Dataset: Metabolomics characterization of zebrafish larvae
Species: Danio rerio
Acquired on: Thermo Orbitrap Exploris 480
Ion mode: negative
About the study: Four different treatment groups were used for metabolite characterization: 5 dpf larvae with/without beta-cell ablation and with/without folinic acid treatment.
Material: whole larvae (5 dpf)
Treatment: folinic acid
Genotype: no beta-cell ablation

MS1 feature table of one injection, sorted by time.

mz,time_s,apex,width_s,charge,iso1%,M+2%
149.995,264,7.2e4,28,-,-,-
591.181,264,6.4e4,19,-,-,-
196.994,264,6.2e4,4,-,-,-
154.947,264,6.0e4,8,-,-,-
144.992,264,5.6e4,20,-,-,-
88.004,265,4.8e5,3,-,-,-
294.106,265,2.7e5,29,-,-,-
294.113,265,1.1e5,18,-,-,-
259.112,265,9.6e4,25,-,-,-
485.069,265,5.0e4,24,-,-,-
238.913,265,4.9e4,21,-,-,-
294.102,265,2.3e5,20,-,-,-
111.009,266,1.2e5,4,-,-,-
202.066,266,5.4e4,5,-,-,-
142.925,266,4.9e4,16,-,-,-
134.865,267,1.5e5,13,-,-,-
124.002,267,1.2e5,33,-,-,-
138.988,267,7.1e4,14,-,-,-
99.009,267,4.0e5,7,-,-,-
611.158,267,7.6e4,12,-,-,-
159.939,268,2.9e5,26,-,-,-
204.942,268,1.0e5,16,-,-,-
219.015,268,5.0e4,3,-,-,-
88.004,269,5.0e5,7,-,-,-
362.072,269,3.1e5,14,1,14,-
357.080,269,9.8e4,15,-,-,-
331.065,269,7.2e4,14,-,-,-
564.344,269,5.9e4,31,-,-,-
259.076,269,5.9e4,29,-,-,-
420.080,269,5.1e4,14,-,-,-
99.009,269,5.8e5,4,-,-,-
116.929,269,5.3e5,44,-,-,-
141.019,269,1.1e5,7,-,-,-
95.025,270,2.7e5,15,-,-,-
73.522,270,1.0e5,28,-,-,-
178.037,270,6.3e4,16,-,-,-
588.169,270,6.2e4,13,-,-,-
115.015,270,5.9e4,15,-,-,-
234.051,271,9.2e4,20,-,-,-
232.925,271,8.9e4,4,-,-,-
895.561,271,6.6e4,31,-,-,-
207.040,271,5.2e4,26,-,-,-
229.997,272,1.9e5,26,-,-,-
161.936,272,1.6e5,20,-,-,-
117.019,272,8.6e4,33,-,-,-
158.940,272,6.3e4,16,-,-,-
297.092,272,5.8e4,12,-,-,-
280.031,273,8.6e4,11,-,-,-
110.976,274,5.5e5,3,-,-,-
80.965,274,4.7e5,3,-,-,-
103.004,274,2.3e5,55,-,-,-
122.025,274,1.4e5,14,-,-,-
130.931,274,5.9e4,23,-,-,-
222.063,276,7.7e4,26,-,-,-
300.040,276,5.2e4,14,-,-,-
79.030,277,4.7e5,9,-,-,-
845.544,277,2.8e5,28,-,-,-
111.009,277,2.6e5,12,-,-,-
294.056,277,1.0e5,7,-,-,-
141.020,277,1.0e5,14,-,-,-
849.547,277,8.7e4,17,-,-,-
428.049,277,5.0e4,9,-,-,-
406.067,278,5.5e5,10,-,-,-
196.045,278,1.2e5,18,-,-,-
282.252,278,7.1e4,13,-,-,-
112.972,278,4.8e4,13,-,-,-
188.952,278,7.6e4,77,-,-,-
99.009,279,4.8e5,3,-,-,-
376.087,279,7.5e4,18,-,-,-
300.987,279,5.8e4,12,-,-,-
88.004,280,4.8e5,17,-,-,-
315.003,280,8.6e4,9,-,-,-
338.074,280,8.1e4,20,-,-,-
407.071,280,7.9e4,9,-,-,-
257.078,280,6.2e4,18,-,-,-
269.105,280,6.1e4,20,-,-,-
256.237,280,5.8e4,10,-,-,-
174.013,280,5.8e4,24,-,-,-
303.003,281,2.8e5,14,-,-,-
846.548,281,1.7e5,18,-,-,-
189.034,281,1.5e5,16,-,-,-
819.529,281,1.0e5,10,1,45,-
837.524,281,8.9e4,27,-,-,-
210.983,281,8.3e4,12,-,-,-
219.015,281,8.0e4,19,-,-,-
862.560,281,7.4e4,20,1,69,-
206.068,281,5.6e4,27,-,-,-
898.562,281,5.4e4,9,1,49,-
208.986,282,1.7e5,28,-,-,-
237.025,282,8.5e4,22,-,-,-
486.111,282,5.9e4,25,-,-,-
295.228,282,4.9e4,37,-,-,-
109.041,282,2.2e5,32,-,-,-
95.025,283,2.8e5,16,-,-,-
85.030,283,2.6e5,12,-,-,-
145.014,283,1.1e5,46,-,-,-
468.101,283,1.0e5,23,-,-,-
105.017,283,6.8e4,28,-,-,-
162.982,283,6.3e4,56,-,-,-
131.071,283,5.9e4,9,-,-,-
111.009,284,3.6e5,6,-,-,-
254.015,284,3.0e5,37,-,-,-
112.988,284,2.7e5,36,-,-,-
151.040,284,1.8e5,46,-,-,-
113.024,284,1.1e5,48,-,-,-
295.031,284,9.7e4,22,-,-,-
377.055,284,9.0e4,26,-,-,-
760.492,284,7.1e4,20,-,-,-
287.036,284,5.5e4,71,-,-,-
295.067,285,1.5e5,18,-,-,-
202.066,286,5.2e4,5,-,-,-
116.929,286,4.0e5,8,-,-,-
191.020,286,3.2e5,55,-,-,-
142.999,286,2.5e5,40,-,-,-
172.098,286,1.1e5,20,-,-,-
189.004,286,7.7e4,31,-,-,-
294.113,286,7.0e4,7,-,-,-
237.055,286,6.9e4,18,-,-,-
83.014,286,5.4e4,23,-,-,-
197.046,286,5.3e4,33,-,-,-
129.019,287,5.1e5,43,-,-,-
216.015,287,3.2e5,16,1,13,-
347.027,287,5.5e4,19,-,-,-
277.056,287,5.2e4,15,-,-,-
234.026,288,2.1e5,27,-,-,-
71.014,289,1.4e5,37,-,-,-
200.998,289,6.9e4,23,-,-,-
150.067,290,3.3e5,18,-,-,-
133.060,290,9.0e4,7,-,-,-
343.098,291,8.1e4,16,-,-,-
116.929,292,4.0e5,5,-,-,-
149.064,292,9.1e4,16,-,-,-
141.020,294,8.9e4,44,-,-,-
872.564,296,2.2e5,27,-,-,-
349.098,296,2.0e5,40,-,-,-
874.560,296,2.0e5,27,-,-,-
762.577,296,1.5e5,28,1,34,-
133.060,296,1.2e5,8,-,-,-
164.035,296,6.7e4,21,-,-,-
106.078,296,6.2e4,18,-,-,-
263.140,296,6.0e4,16,-,-,-
293.151,296,5.2e4,20,-,-,-
111.009,298,2.3e5,20,-,-,-
155.010,299,5.7e4,11,-,-,-
278.090,299,2.6e5,31,1,11,-
765.576,299,5.3e4,21,-,-,-
171.066,300,3.6e5,22,-,-,-
117.028,300,1.1e5,15,-,-,-
126.965,301,2.9e5,12,-,-,-
109.041,301,2.0e5,10,-,-,-
102.010,301,1.9e5,62,-,-,-
109.986,301,9.8e4,74,-,-,-
202.091,301,4.9e4,9,-,-,-
162.021,301,4.3e5,14,-,-,-
95.025,301,2.8e5,58,-,-,-
232.925,301,1.2e5,12,-,-,-
323.062,301,1.1e5,12,-,-,-
354.048,301,8.6e4,12,-,-,-
161.017,301,6.8e4,13,-,-,-
218.963,301,6.2e4,15,-,-,-
87.045,301,4.9e4,10,-,-,-
140.986,302,3.7e5,83,-,-,-
281.109,302,7.3e4,27,-,-,-
158.046,302,5.7e4,44,-,-,-
126.965,303,3.1e5,12,-,-,-
871.560,304,3.8e5,31,-,-,-
875.562,304,1.2e5,27,-,-,-
888.576,304,9.9e4,16,-,-,-
244.175,304,8.0e4,21,-,-,-
257.206,304,6.6e4,19,-,-,-
154.947,304,4.9e4,14,-,-,-
786.508,305,2.4e5,29,-,-,-
99.009,308,4.1e5,10,-,-,-
134.047,308,3.5e5,23,-,-,-
119.035,308,1.2e5,21,-,-,-
79.030,309,5.3e5,33,-,-,-
127.001,309,8.4e4,42,-,-,-
103.015,310,8.5e4,7,-,-,-
88.004,311,4.3e5,40,-,-,-
173.005,311,9.7e4,17,-,-,-
143.046,311,8.6e4,20,-,-,-
787.511,312,1.3e5,28,-,-,-
291.099,312,8.5e4,29,-,-,-
833.544,312,6.4e4,28,-,-,-
107.054,312,1.2e5,16,-,-,-
143.039,312,1.0e5,7,-,-,-
235.046,313,2.4e5,37,-,-,-
747.565,313,2.1e5,37,-,-,-
85.030,313,1.7e5,26,-,-,-
227.104,313,1.0e5,15,-,-,-
284.268,313,6.4e4,11,-,-,-
302.057,313,5.9e4,10,-,-,-
192.990,313,5.5e4,18,-,-,-
200.019,313,5.3e4,19,-,-,-
172.958,314,5.0e5,6,-,-,-
232.925,314,2.0e5,7,-,-,-
194.906,314,1.8e5,6,-,-,-
221.039,314,1.4e5,150,-,-,-
293.052,314,1.2e5,12,-,-,-
154.947,314,8.6e4,5,-,-,-
310.902,314,7.6e4,5,-,-,-
220.065,314,6.5e4,23,-,-,-
245.114,314,5.9e4,23,-,-,-
135.024,314,5.6e4,8,-,-,-
171.008,316,2.0e5,16,-,-,-
99.030,316,1.2e5,19,-,-,-
196.994,316,6.4e4,7,-,-,-
204.022,316,6.3e4,18,-,-,-
143.033,317,4.0e5,18,-,-,-
744.566,317,3.5e5,36,1,49,-
761.581,317,1.1e5,30,-,-,-
230.065,317,6.8e4,12,-,-,-
837.598,317,4.9e4,18,-,-,-
99.009,318,3.5e5,14,-,-,-
136.028,318,1.3e5,17,-,-,-
119.017,318,6.1e4,116,-,-,-
180.013,319,6.9e4,16,-,-,-
115.040,319,4.9e4,12,-,-,-
89.024,320,3.4e5,4,-,-,-
178.072,320,2.3e5,17,-,-,-
330.061,320,1.2e5,11,-,-,-
180.034,320,1.2e5,13,-,-,-
362.072,320,6.5e4,12,-,-,-
216.053,320,6.3e4,16,-,-,-
452.105,320,5.1e4,12,-,-,-
116.929,321,4.6e5,15,-,-,-
279.039,321,3.8e5,20,-,-,-
220.084,321,2.2e5,31,-,-,-
589.176,321,2.1e5,7,-,-,-
89.007,321,1.8e5,18,-,-,-
143.039,321,1.4e5,12,-,-,-
141.989,321,1.4e5,15,-,-,-
748.568,321,1.3e5,28,1,37,-
252.063,321,1.2e5,11,-,-,-
261.128,321,1.1e5,12,-,-,-
181.072,321,1.1e5,16,-,-,-
314.208,321,7.3e4,7,-,-,-
222.044,321,6.7e4,16,-,-,-
195.087,321,6.7e4,19,-,-,-
171.043,321,6.2e4,16,-,-,-
113.989,321,5.6e4,14,-,-,-
379.101,321,5.4e4,12,-,-,-
146.035,321,5.3e4,16,-,-,-
182.075,321,8.3e4,9,-,-,-
239.078,323,7.5e4,11,-,-,-
202.066,323,5.4e4,8,-,-,-
394.099,323,7.3e4,5,-,-,-
347.110,323,7.1e4,13,-,-,-
232.925,324,2.5e5,3,-,-,-
529.155,324,1.9e5,12,-,-,-
286.068,324,1.2e5,22,-,-,-
590.179,324,9.1e4,7,-,-,-
196.994,324,8.8e4,7,-,-,-
92.034,326,4.7e5,4,-,-,-
825.547,327,2.5e5,30,1,41,21
281.036,327,1.2e5,15,-,-,-
305.070,327,9.9e4,13,-,-,-
290.072,327,8.7e4,15,-,-,-
410.095,327,6.8e4,7,-,-,-
171.030,327,5.4e4,9,-,-,-
338.074,327,5.3e4,20,-,-,-
79.030,328,5.6e5,8,-,-,-
290.063,328,1.6e5,20,-,-,-
244.066,328,1.5e5,22,1,17,-
297.059,328,1.1e5,20,-,-,-
232.924,328,9.3e4,4,-,-,-
274.053,329,1.2e5,21,-,-,-
103.015,329,1.2e5,24,-,-,-
135.042,329,6.6e4,9,-,-,-
215.073,329,4.9e4,14,-,-,-
99.009,331,3.1e5,24,-,-,-
90.028,331,2.4e5,5,-,-,-
73.030,331,2.0e5,13,-,-,-
137.986,331,8.6e4,29,-,-,-
88.004,331,4.0e5,4,-,-,-
272.056,331,3.9e5,24,-,-,-
289.068,331,2.8e5,15,-,-,-
281.051,331,2.1e5,15,-,-,-
192.053,331,1.5e5,23,-,-,-
300.092,331,8.6e4,20,-,-,-
234.051,331,6.4e4,9,-,-,-
264.074,332,1.9e5,22,-,-,-
191.045,332,6.8e4,18,-,-,-
120.020,332,5.3e4,35,-,-,-
104.025,333,4.1e5,78,-,-,-
253.083,334,8.7e4,23,-,-,-
297.092,334,6.2e4,22,-,-,-
533.176,334,5.2e4,18,-,-,-
201.058,335,7.1e4,16,-,-,-
303.084,335,6.1e4,24,-,-,-
844.561,335,5.0e4,12,-,-,-
235.060,335,2.0e5,22,-,-,-
299.075,335,1.1e5,19,-,-,-
218.068,335,8.4e4,18,-,-,-
141.019,335,7.7e4,11,-,-,-
117.019,335,5.5e4,25,-,-,-
254.087,336,5.4e5,22,-,-,-
172.958,336,4.3e5,3,-,-,-
824.544,336,4.2e5,26,-,-,-
469.134,336,2.5e5,3,1,23,-
838.560,336,2.3e5,16,1,51,-
232.925,336,1.6e5,3,-,-,-
495.147,336,1.4e5,16,-,-,-
194.906,336,1.3e5,3,-,-,-
300.193,336,1.3e5,11,-,-,-
348.092,336,1.1e5,12,-,-,-
219.087,336,9.6e4,21,-,-,-
286.127,336,9.2e4,8,-,-,-
252.074,336,8.7e4,22,-,-,-
420.098,336,7.7e4,8,-,-,-
318.082,336,7.7e4,18,-,-,-
457.134,336,7.6e4,9,-,-,-
154.947,336,7.4e4,7,-,-,-
876.575,336,6.9e4,43,1,66,-
737.496,336,6.8e4,20,-,-,-
263.041,336,6.0e4,18,-,-,-
295.228,336,5.9e4,12,-,-,-
480.148,336,5.2e4,16,-,-,-
227.059,336,5.1e4,14,-,-,-
329.121,336,5.1e4,11,-,-,-
269.212,336,5.0e4,39,-,-,-
88.004,337,4.9e5,8,-,-,-
333.094,337,1.8e5,11,-,-,-
326.111,337,1.7e5,17,1,31,-
344.118,337,8.8e4,16,-,-,-
270.040,337,6.6e4,23,-,-,-
746.575,337,6.3e4,18,-,-,-
310.902,337,5.7e4,4,-,-,-
218.963,337,4.9e4,36,-,-,-
102.010,337,2.0e5,62,-,-,-
873.576,337,1.0e5,58,-,-,-
172.050,338,5.5e4,16,-,-,-
239.086,338,5.2e4,10,-,-,-
667.087,339,5.2e4,104,-,-,-
256.095,340,1.9e5,22,-,-,-
410.134,340,8.8e4,7,-,-,-
112.052,340,8.6e4,40,-,-,-
130.931,340,6.1e4,24,-,-,-
89.021,340,5.3e4,16,-,-,-
163.045,340,4.2e5,28,-,-,-
304.067,340,3.1e5,21,-,-,-
187.042,340,1.8e5,9,-,-,-
823.555,340,1.8e5,40,-,-,-
736.492,340,1.7e5,28,-,-,-
191.108,340,1.5e5,69,-,-,-
400.132,340,1.1e5,9,-,-,-
236.104,340,1.1e5,20,-,-,-
307.067,340,8.8e4,15,-,-,-
294.038,340,8.3e4,20,-,-,-
190.052,340,8.3e4,9,-,-,-
235.988,340,7.9e4,3,-,-,-
236.175,340,7.7e4,15,-,-,-
238.065,340,6.9e4,11,-,-,-
190.044,340,6.5e4,16,-,-,-
422.114,340,6.3e4,20,-,-,-
325.092,340,6.1e4,20,-,-,-
253.050,343,7.4e4,7,-,-,-
163.039,344,1.1e5,31,-,-,-
91.031,344,1.0e5,22,-,-,-
89.028,344,6.4e4,3,-,-,-
202.091,344,5.3e4,7,-,-,-
88.004,344,4.2e5,5,-,-,-
423.138,344,8.6e4,7,-,-,-
116.929,346,4.0e5,9,-,-,-
91.029,346,5.4e4,20,-,-,-
256.236,347,5.2e4,29,-,-,-
164.058,348,3.2e5,24,-,-,-
797.544,348,7.8e4,22,-,-,-
161.009,348,5.7e4,40,-,-,-
159.028,348,3.9e5,15,-,-,-
184.019,348,1.3e5,16,-,-,-
103.015,348,1.2e5,12,-,-,-
293.151,348,1.1e5,12,-,-,-
159.034,348,1.1e5,14,-,-,-
397.115,348,1.1e5,18,-,-,-
388.112,348,1.1e5,8,-,-,-
208.077,348,8.1e4,7,-,-,-
297.244,348,7.8e4,28,-,-,-
152.023,348,7.3e4,7,-,-,-
266.090,348,5.3e4,13,-,-,-
95.025,349,2.8e5,14,-,-,-
198.019,349,7.3e4,33,-,-,-
177.041,349,5.7e4,17,-,-,-
209.080,351,4.9e5,10,-,-,-
172.044,351,9.3e4,23,-,-,-
173.957,351,4.9e4,3,-,-,-
214.996,352,8.7e4,31,-,-,-
265.100,352,7.1e4,18,-,-,-
96.020,352,6.7e4,10,-,-,-
202.066,352,5.9e4,8,-,-,-
108.020,352,4.8e4,16,-,-,-
303.130,352,5.0e4,14,-,-,-
103.015,354,1.3e5,6,-,-,-
104.025,355,3.3e5,34,-,-,-
126.965,355,3.2e5,3,-,-,-
97.004,356,8.5e4,19,-,-,-
116.929,357,3.9e5,7,-,-,-
763.511,357,2.2e5,37,1,29,-
782.582,357,8.3e4,16,1,48,-
225.024,357,5.9e4,15,-,-,-
